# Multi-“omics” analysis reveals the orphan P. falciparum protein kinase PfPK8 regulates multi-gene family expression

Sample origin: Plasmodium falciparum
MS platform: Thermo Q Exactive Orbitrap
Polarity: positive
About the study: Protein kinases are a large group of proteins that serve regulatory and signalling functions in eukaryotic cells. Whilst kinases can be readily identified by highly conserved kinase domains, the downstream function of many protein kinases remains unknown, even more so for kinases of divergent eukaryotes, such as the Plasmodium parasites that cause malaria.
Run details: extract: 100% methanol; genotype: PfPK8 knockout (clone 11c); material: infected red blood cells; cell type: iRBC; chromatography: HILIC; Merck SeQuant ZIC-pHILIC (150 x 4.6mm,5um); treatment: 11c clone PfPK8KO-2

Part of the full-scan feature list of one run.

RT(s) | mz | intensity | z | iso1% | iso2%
1595 | 292.908 | 1.2e5 | 1 | 16 | -
1596 | 146.081 | 2.1e5 | - | - | -
1596 | 186.944 | 1.1e5 | 1 | 15 | -
1598 | 250.891 | 1.9e5 | - | - | -
1599 | 184.920 | 2.1e5 | - | - | -
1600 | 144.927 | 6.4e5 | - | - | -
1602 | 200.894 | 2.4e5 | - | - | -
1602 | 266.865 | 1.8e5 | - | - | -
1603 | 282.839 | 1.9e5 | - | - | -
1604 | 160.901 | 8.4e5 | - | - | -
1605 | 162.899 | 1.2e5 | - | - | -
1606 | 298.813 | 2.8e5 | - | - | -
1606 | 216.868 | 2.7e5 | - | - | -
1606 | 260.858 | 1.4e5 | - | - | -
1607 | 622.727 | 1.5e5 | - | - | -
1607 | 360.814 | 1.4e5 | - | - | -
1608 | 460.770 | 1.1e5 | - | - | -
1613 | 176.891 | 1.5e5 | - | - | -
1615 | 614.656 | 1.1e5 | 1 | 26 | 63
1616 | 234.840 | 3.4e5 | - | - | -
1616 | 370.753 | 2.6e5 | - | - | -
1616 | 478.742 | 2.3e5 | - | - | -
1616 | 776.613 | 2.1e5 | 1 | 38 | 78
1616 | 140.917 | 1.3e5 | - | - | -
1616 | 372.752 | 1.2e5 | - | - | -
1617 | 232.842 | 1.2e6 | - | - | -
1617 | 314.787 | 1.2e6 | 1 | 2 | 37
1617 | 376.788 | 1.1e6 | 1 | 5 | 38
1617 | 338.832 | 8.3e5 | - | - | -
1617 | 638.701 | 6.8e5 | 1 | 7 | 47
1617 | 438.788 | 5.9e5 | - | - | -
1617 | 676.656 | 3.4e5 | 1 | 31 | 68
1617 | 576.700 | 3.3e5 | 1 | 27 | -
1617 | 538.744 | 3.2e5 | 1 | 9 | 50
1617 | 414.743 | 3.0e5 | - | - | -
1617 | 440.786 | 2.2e5 | - | - | -
1617 | 238.876 | 2.1e5 | - | - | -
1617 | 838.615 | 1.7e5 | 1 | 25 | 70
1617 | 514.699 | 1.3e5 | - | - | -
1617 | 416.741 | 1.2e5 | - | - | -
1618 | 96.928 | 8.2e5 | - | - | -
1618 | 250.051 | 5.8e5 | 1 | 12 | -
1618 | 340.830 | 2.7e5 | - | - | -
1618 | 738.658 | 2.7e5 | 1 | 17 | 65
1619 | 138.919 | 8.3e5 | - | - | -
1619 | 476.744 | 5.3e5 | 1 | 8 | -
1619 | 452.699 | 2.2e5 | - | - | -
1619 | 176.859 | 1.8e5 | - | - | -
1619 | 876.569 | 1.4e5 | 1 | 38 | 92
1619 | 119.085 | 1.3e5 | - | - | -
1619 | 454.696 | 1.2e5 | - | - | -
1620 | 578.698 | 1.7e5 | 1 | 20 | -
1620 | 177.879 | 1.4e5 | - | - | -
1620 | 425.204 | 1.1e5 | - | - | -
1624 | 94.936 | 1.0e5 | - | - | -
1629 | 221.042 | 1.7e5 | - | - | -
1635 | 233.042 | 1.6e5 | - | - | -
1639 | 282.839 | 1.2e5 | - | - | -
1642 | 200.894 | 1.2e5 | - | - | -
1648 | 144.927 | 2.8e5 | - | - | -
1651 | 123.040 | 1.4e5 | - | - | -
1667 | 166.050 | 2.3e5 | 1 | 11 | -
1667 | 150.027 | 1.0e5 | - | - | -
1668 | 128.953 | 1.4e5 | - | - | -
1669 | 223.096 | 7.9e5 | 1 | 13 | -
1669 | 209.069 | 1.1e5 | - | - | -
1670 | 239.139 | 1.6e5 | 1 | 22 | -
1672 | 239.128 | 1.0e6 | 1 | 14 | -
1672 | 161.096 | 8.3e5 | 1 | 12 | -
1672 | 183.065 | 7.3e5 | 1 | 11 | -
1672 | 165.055 | 7.2e5 | 1 | 11 | -
1672 | 294.206 | 5.8e5 | 1 | 18 | -
1672 | 221.117 | 5.4e5 | 1 | 13 | -
1672 | 312.217 | 5.4e5 | 1 | 22 | -
1672 | 277.180 | 4.6e5 | 1 | 17 | -
1672 | 333.146 | 4.0e5 | 1 | 21 | 7
1672 | 340.247 | 4.0e5 | 1 | 22 | -
1672 | 203.107 | 3.8e5 | 1 | 14 | -
1672 | 104.071 | 2.7e5 | - | - | -
1672 | 177.091 | 1.9e5 | - | - | -
1672 | 244.190 | 1.8e5 | - | - | -
1672 | 238.144 | 1.6e5 | - | - | -
1672 | 256.154 | 1.4e5 | - | - | -
1672 | 172.116 | 1.4e5 | - | - | -
1672 | 137.060 | 1.1e5 | - | - | -
1673 | 334.751 | 2.5e5 | 2 | 40 | -
1673 | 415.245 | 1.7e5 | 1 | 15 | -
1673 | 123.044 | 1.5e5 | - | - | -
1673 | 295.190 | 1.5e5 | 1 | 20 | -
1673 | 459.271 | 1.4e5 | 1 | 23 | -
1673 | 317.172 | 1.3e5 | 1 | 23 | -
1674 | 243.195 | 1.8e5 | - | - | -
1674 | 307.212 | 1.2e5 | 2 | 40 | -
1676 | 268.191 | 7.3e5 | 1 | 17 | -
1676 | 179.107 | 5.1e5 | - | - | -
1676 | 205.068 | 1.6e5 | - | - | -
1676 | 217.068 | 1.5e5 | - | - | -
1676 | 183.086 | 1.4e5 | - | - | -
1676 | 196.105 | 1.3e5 | - | - | -
1680 | 251.164 | 3.7e5 | - | - | -
1680 | 116.071 | 2.3e5 | - | - | -
1680 | 382.780 | 1.9e5 | 2 | 50 | -
1680 | 348.748 | 1.3e5 | - | - | -
1681 | 413.293 | 5.0e5 | - | - | -
1681 | 224.128 | 1.6e5 | - | - | -
1682 | 461.832 | 2.6e5 | 1 | 39 | -
1683 | 447.835 | 3.8e5 | 2 | 56 | -
1684 | 250.051 | 2.9e5 | - | - | -
1684 | 350.923 | 2.6e5 | - | - | -
1684 | 133.072 | 2.0e5 | - | - | -
1684 | 133.086 | 2.0e5 | - | - | -
1684 | 185.154 | 1.2e5 | - | - | -
1684 | 265.180 | 1.1e5 | - | - | -
1685 | 102.091 | 3.8e5 | - | - | -
1685 | 234.077 | 3.5e5 | - | - | -
1685 | 426.640 | 2.8e5 | 3 | 84 | -
1685 | 527.375 | 2.5e5 | - | - | -
1685 | 121.072 | 1.8e5 | - | - | -
1685 | 135.101 | 1.4e5 | - | - | -
1685 | 190.144 | 1.2e5 | - | - | -
1685 | 342.260 | 1.2e5 | - | - | -
1685 | 405.788 | 1.0e5 | - | - | -
1686 | 525.880 | 4.3e5 | - | - | -
1686 | 215.128 | 2.6e5 | - | - | -
1686 | 196.133 | 2.2e5 | - | - | -
1686 | 195.122 | 1.9e5 | - | - | -
1686 | 194.154 | 1.9e5 | - | - | -
1686 | 143.070 | 1.7e5 | - | - | -
1687 | 349.265 | 8.9e5 | - | - | -
1687 | 253.191 | 2.6e5 | - | - | -
1687 | 286.257 | 2.5e5 | - | - | -
1687 | 318.191 | 2.5e5 | - | - | -
1687 | 151.096 | 2.4e5 | - | - | -
1687 | 287.221 | 2.2e5 | - | - | -
1687 | 309.217 | 1.8e5 | - | - | -
1687 | 340.181 | 1.6e5 | - | - | -
1687 | 245.186 | 1.4e5 | - | - | -
1687 | 305.251 | 1.3e5 | - | - | -
1687 | 155.118 | 1.1e5 | - | - | -
1688 | 413.791 | 3.3e5 | - | - | -
1688 | 177.055 | 2.6e5 | - | - | -
1688 | 244.190 | 2.3e5 | - | - | -
1688 | 410.336 | 2.0e5 | - | - | -
1688 | 476.327 | 1.9e5 | - | - | -
1688 | 340.093 | 1.8e5 | - | - | -
1688 | 385.244 | 1.8e5 | - | - | -
1688 | 253.179 | 1.0e5 | - | - | -
1689 | 526.374 | 1.0e6 | 2 | 62 | -
1689 | 217.107 | 5.8e5 | - | - | -
1689 | 288.253 | 3.8e5 | - | - | -
1689 | 232.154 | 3.6e5 | - | - | -
1689 | 123.055 | 3.4e5 | - | - | -
1689 | 217.180 | 3.2e5 | - | - | -
1689 | 334.186 | 2.4e5 | - | - | -
1689 | 167.034 | 2.3e5 | - | - | -
1689 | 199.152 | 2.2e5 | - | - | -
1689 | 278.211 | 2.2e5 | - | - | -
1689 | 308.279 | 2.1e5 | - | - | -
1689 | 204.123 | 2.0e5 | - | - | -
1689 | 141.091 | 2.0e5 | - | - | -
1689 | 144.102 | 2.0e5 | - | - | -
1690 | 349.766 | 4.3e5 | - | - | -
1690 | 219.187 | 3.6e5 | - | - | -
1690 | 229.181 | 3.1e5 | - | - | -
1690 | 397.284 | 3.0e5 | - | - | -
1690 | 115.075 | 2.8e5 | - | - | -
1690 | 123.080 | 2.6e5 | - | - | -
1690 | 202.144 | 1.4e5 | - | - | -
1690 | 155.106 | 1.4e5 | - | - | -
1690 | 169.122 | 1.3e5 | - | - | -
1690 | 138.091 | 1.2e5 | - | - | -
1690 | 234.133 | 4.1e5 | - | - | -
1690 | 172.133 | 3.7e5 | - | - | -
1690 | 214.180 | 3.1e5 | - | - | -
1690 | 188.128 | 2.9e5 | - | - | -
1690 | 186.136 | 2.2e5 | - | - | -
1690 | 230.139 | 1.7e5 | - | - | -
1692 | 304.248 | 8.7e5 | - | - | -
1692 | 384.311 | 8.7e5 | - | - | -
1692 | 243.207 | 6.5e5 | - | - | -
1692 | 378.212 | 5.4e5 | - | - | -
1692 | 399.330 | 4.3e5 | - | - | -
1692 | 229.191 | 4.2e5 | - | - | -
1692 | 352.305 | 2.5e5 | - | - | -
1692 | 214.144 | 2.5e5 | - | - | -
1692 | 97.065 | 1.7e5 | - | - | -
1692 | 211.134 | 1.2e5 | - | - | -
1692 | 343.154 | 5.9e5 | - | - | -
1692 | 199.169 | 5.4e5 | - | - | -
1692 | 183.078 | 4.9e5 | - | - | -
1692 | 332.258 | 4.2e5 | - | - | -
1692 | 175.096 | 4.1e5 | - | - | -
1692 | 169.086 | 3.8e5 | - | - | -
1692 | 483.317 | 3.5e5 | - | - | -
1692 | 156.138 | 3.3e5 | - | - | -
1692 | 228.196 | 3.2e5 | - | - | -
1692 | 212.164 | 3.0e5 | - | - | -
1692 | 156.102 | 1.5e5 | - | - | -
1693 | 360.181 | 7.3e5 | - | - | -
1693 | 186.149 | 5.9e5 | - | - | -
1693 | 211.144 | 5.3e5 | - | - | -
1693 | 170.154 | 4.9e5 | - | - | -
1693 | 248.149 | 4.1e5 | - | - | -
1693 | 370.295 | 2.0e5 | - | - | -
1693 | 484.351 | 1.9e5 | - | - | -
1693 | 153.091 | 1.5e5 | - | - | -
1694 | 310.243 | 5.0e5 | - | - | -
1694 | 317.243 | 4.6e5 | - | - | -
1694 | 354.283 | 3.9e5 | - | - | -
1694 | 340.089 | 3.7e5 | - | - | -
1694 | 163.133 | 3.7e5 | - | - | -
1694 | 194.118 | 3.3e5 | - | - | -
1694 | 400.245 | 2.1e5 | - | - | -
1694 | 283.238 | 2.0e5 | - | - | -
1694 | 202.216 | 1.8e5 | - | - | -
1694 | 218.138 | 1.7e5 | - | - | -
1694 | 383.216 | 1.7e5 | - | - | -
1694 | 227.128 | 1.6e5 | - | - | -
1695 | 412.342 | 1.2e6 | 1 | 40 | -
1695 | 340.191 | 7.0e5 | 2 | 31 | -
1695 | 116.107 | 6.7e5 | - | - | -
1695 | 205.086 | 4.2e5 | - | - | -
1695 | 342.262 | 4.1e5 | - | - | -
1695 | 201.185 | 3.4e5 | - | - | -
1695 | 231.251 | 2.4e5 | - | - | -
1695 | 173.128 | 1.7e5 | - | - | -
1695 | 249.205 | 1.6e5 | - | - | -
1696 | 340.327 | 8.5e5 | - | - | -
1696 | 453.447 | 6.2e5 | - | - | -
1696 | 368.316 | 5.9e5 | - | - | -
1696 | 277.731 | 4.1e5 | - | - | -
1696 | 362.216 | 3.3e5 | - | - | -
1697 | 213.160 | 1.0e6 | - | - | -
1697 | 311.233 | 6.9e5 | - | - | -
1697 | 619.479 | 6.8e5 | - | - | -
1697 | 354.301 | 6.0e5 | - | - | -
1697 | 470.440 | 5.7e5 | - | - | -
1697 | 453.238 | 5.5e5 | - | - | -
1697 | 230.175 | 5.1e5 | - | - | -
1697 | 401.320 | 5.1e5 | - | - | -
1697 | 163.075 | 4.9e5 | - | - | -
1697 | 171.101 | 4.9e5 | - | - | -
1697 | 213.178 | 4.7e5 | - | - | -
1697 | 328.260 | 4.5e5 | - | - | -
1697 | 327.227 | 4.4e5 | - | - | -
1697 | 316.285 | 4.1e5 | - | - | -
1697 | 428.336 | 3.9e5 | - | - | -
1698 | 258.181 | 6.2e5 | - | - | -
1698 | 226.144 | 5.8e5 | - | - | -
1698 | 187.144 | 4.6e5 | - | - | -
1698 | 245.149 | 2.0e5 | - | - | -
1699 | 244.174 | 7.7e5 | - | - | -
1699 | 224.164 | 4.3e5 | - | - | -
1699 | 150.112 | 1.7e5 | - | - | -
1700 | 453.259 | 1.2e6 | - | - | -
1700 | 193.142 | 9.6e5 | - | - | -
1700 | 301.248 | 6.1e5 | - | - | -
1700 | 446.322 | 5.7e5 | - | - | -
1700 | 399.249 | 4.7e5 | - | - | -
1700 | 290.186 | 2.6e5 | - | - | -
1700 | 318.191 | 2.1e5 | - | - | -
1701 | 679.609 | 1.0e6 | - | - | -
1701 | 356.255 | 5.5e5 | - | - | -
1701 | 323.232 | 5.4e5 | - | - | -
1701 | 201.160 | 4.8e5 | - | - | -
1701 | 298.212 | 2.1e5 | - | - | -
1702 | 114.091 | 7.8e5 | - | - | -
1702 | 142.123 | 7.8e5 | - | - | -
1702 | 703.498 | 5.1e5 | - | - | -
1702 | 718.539 | 5.0e5 | - | - | -
1702 | 249.136 | 4.7e5 | - | - | -
1703 | 209.165 | 7.4e5 | - | - | -
1703 | 340.425 | 5.2e5 | - | - | -
1703 | 100.112 | 5.1e5 | - | - | -
1703 | 539.417 | 2.5e5 | - | - | -
1704 | 208.169 | 7.9e5 | - | - | -
1704 | 226.180 | 7.1e5 | - | - | -
1704 | 302.565 | 6.2e5 | - | - | -
1704 | 363.290 | 4.6e5 | - | - | -
1704 | 324.228 | 3.0e5 | - | - | -
1704 | 97.684 | 2.9e5 | - | - | -
1704 | 453.602 | 2.7e5 | - | - | -
1704 | 711.503 | 2.5e5 | - | - | -
1705 | 340.818 | 7.7e5 | - | - | -
1705 | 683.521 | 5.1e5 | - | - | -
1706 | 746.569 | 7.3e5 | - | - | -
1706 | 334.761 | 6.9e5 | - | - | -
1706 | 199.152 | 2.4e5 | - | - | -
1707 | 498.401 | 1.2e6 | - | - | -
1707 | 456.351 | 1.2e6 | - | - | -
1707 | 359.237 | 1.1e6 | - | - | -
1707 | 339.754 | 1.1e6 | - | - | -
1707 | 362.789 | 1.1e6 | - | - | -
1707 | 329.244 | 6.1e5 | - | - | -
1707 | 340.098 | 5.5e5 | - | - | -
1707 | 351.751 | 1.2e6 | - | - | -
1707 | 340.328 | 1.0e6 | - | - | -
1707 | 437.313 | 6.7e5 | - | - | -
1707 | 483.316 | 5.0e5 | - | - | -
1707 | 130.122 | 3.2e5 | - | - | -
1708 | 453.448 | 7.6e5 | - | - | -
1708 | 385.244 | 4.1e5 | - | - | -
1708 | 453.091 | 3.8e5 | - | - | -
1708 | 327.227 | 2.5e5 | - | - | -
1709 | 725.572 | 7.7e5 | - | - | -
1709 | 485.332 | 7.0e5 | - | - | -
1709 | 667.510 | 5.7e5 | - | - | -
1709 | 359.739 | 5.4e5 | - | - | -
1710 | 717.465 | 1.2e6 | - | - | -
1710 | 451.327 | 1.1e6 | - | - | -
1710 | 314.220 | 7.4e5 | - | - | -
1710 | 693.490 | 6.4e5 | - | - | -
1710 | 452.334 | 6.3e5 | - | - | -
1710 | 472.322 | 4.9e5 | - | - | -
1710 | 539.415 | 2.8e5 | - | - | -
1710 | 170.127 | 2.1e5 | - | - | -
1710 | 113.585 | 1.7e5 | - | - | -
1711 | 461.856 | 8.6e5 | - | - | -
1711 | 473.333 | 7.9e5 | - | - | -
1711 | 342.759 | 6.4e5 | - | - | -
1711 | 906.683 | 6.2e5 | - | - | -
1711 | 169.876 | 5.9e5 | - | - | -
1711 | 333.252 | 5.8e5 | - | - | -
1711 | 383.297 | 5.0e5 | - | - | -
1711 | 355.245 | 3.2e5 | - | - | -
1711 | 207.159 | 3.1e5 | - | - | -
1711 | 314.246 | 3.1e5 | - | - | -
1712 | 347.249 | 1.1e6 | 2 | 55 | -
1712 | 627.431 | 9.4e5 | - | - | -
1712 | 677.496 | 8.8e5 | 1 | 69 | -
1712 | 457.339 | 8.7e5 | - | - | -
1712 | 464.837 | 7.1e5 | - | - | -
1712 | 355.762 | 6.5e5 | - | - | -
1712 | 350.253 | 5.5e5 | - | - | -
1712 | 343.329 | 2.5e5 | - | - | -
1713 | 214.090 | 1.2e6 | - | - | -
1713 | 695.507 | 1.1e6 | - | - | -
1713 | 85.064 | 1.1e6 | - | - | -
1713 | 113.334 | 8.3e5 | - | - | -
1713 | 235.173 | 7.2e5 | - | - | -
1713 | 410.326 | 7.1e5 | - | - | -
1713 | 250.118 | 6.9e5 | - | - | -
1713 | 718.472 | 5.8e5 | - | - | -
1713 | 272.234 | 2.3e5 | - | - | -
1713 | 247.179 | 2.2e5 | - | - | -
1714 | 272.197 | 1.1e6 | - | - | -
1714 | 467.322 | 1.1e6 | - | - | -
1714 | 339.754 | 1.0e6 | - | - | -
1714 | 566.428 | 8.2e5 | 2 | 98 | -
1714 | 439.327 | 7.1e5 | - | - | -
1714 | 905.676 | 7.1e5 | - | - | -
1714 | 484.351 | 5.7e5 | - | - | -
1714 | 100.112 | 5.0e5 | - | - | -
1714 | 498.366 | 4.7e5 | - | - | -
1714 | 186.185 | 2.6e5 | - | - | -
1714 | 475.872 | 2.6e5 | - | - | -
1715 | 111.044 | 5.9e5 | - | - | -
1715 | 225.160 | 4.3e5 | - | - | -
1716 | 299.258 | 4.4e5 | - | - | -
1716 | 332.244 | 4.2e5 | - | - | -
1716 | 362.240 | 4.0e5 | - | - | -
1717 | 343.305 | 1.0e6 | - | - | -
1718 | 464.334 | 1.1e6 | - | - | -
1718 | 221.175 | 9.1e5 | - | - | -
1718 | 260.233 | 6.9e5 | - | - | -
1718 | 201.204 | 6.8e5 | - | - | -
1718 | 302.565 | 5.4e5 | - | - | -
1719 | 298.212 | 3.9e5 | - | - | -
1719 | 679.671 | 6.2e5 | - | - | -
1719 | 227.151 | 4.6e5 | - | - | -
1719 | 385.244 | 4.2e5 | - | - | -
1719 | 401.206 | 2.9e5 | - | - | -
1719 | 195.123 | 2.2e5 | - | - | -
1719 | 341.216 | 2.1e5 | - | - | -
1719 | 476.328 | 2.1e5 | - | - | -
1720 | 356.257 | 5.8e5 | - | - | -
1720 | 85.189 | 3.6e5 | - | - | -
1720 | 228.232 | 3.5e5 | - | - | -
1720 | 229.181 | 1.8e5 | - | - | -
1721 | 340.327 | 9.9e5 | - | - | -
1721 | 233.915 | 9.7e5 | - | - | -
1721 | 235.913 | 8.9e5 | - | - | -
1721 | 314.220 | 7.8e5 | 2 | 47 | -
1721 | 342.258 | 6.8e5 | - | - | -
1721 | 452.360 | 4.5e5 | - | - | -
1722 | 277.730 | 5.2e5 | - | - | -
1722 | 383.297 | 4.8e5 | - | - | -
1722 | 461.341 | 3.9e5 | - | - | -
1722 | 354.239 | 3.5e5 | - | - | -
1722 | 338.244 | 3.5e5 | - | - | -
1722 | 142.123 | 1.3e5 | - | - | -
1723 | 122.096 | 8.9e5 | - | - | -
1723 | 130.966 | 5.0e5 | - | - | -
1723 | 711.501 | 3.7e5 | - | - | -
1724 | 679.633 | 8.3e5 | - | - | -
1724 | 453.258 | 6.7e5 | - | - | -
1725 | 133.072 | 4.8e5 | - | - | -
1725 | 259.165 | 4.6e5 | - | - | -
1725 | 373.233 | 3.3e5 | - | - | -
1725 | 340.086 | 2.7e5 | - | - | -
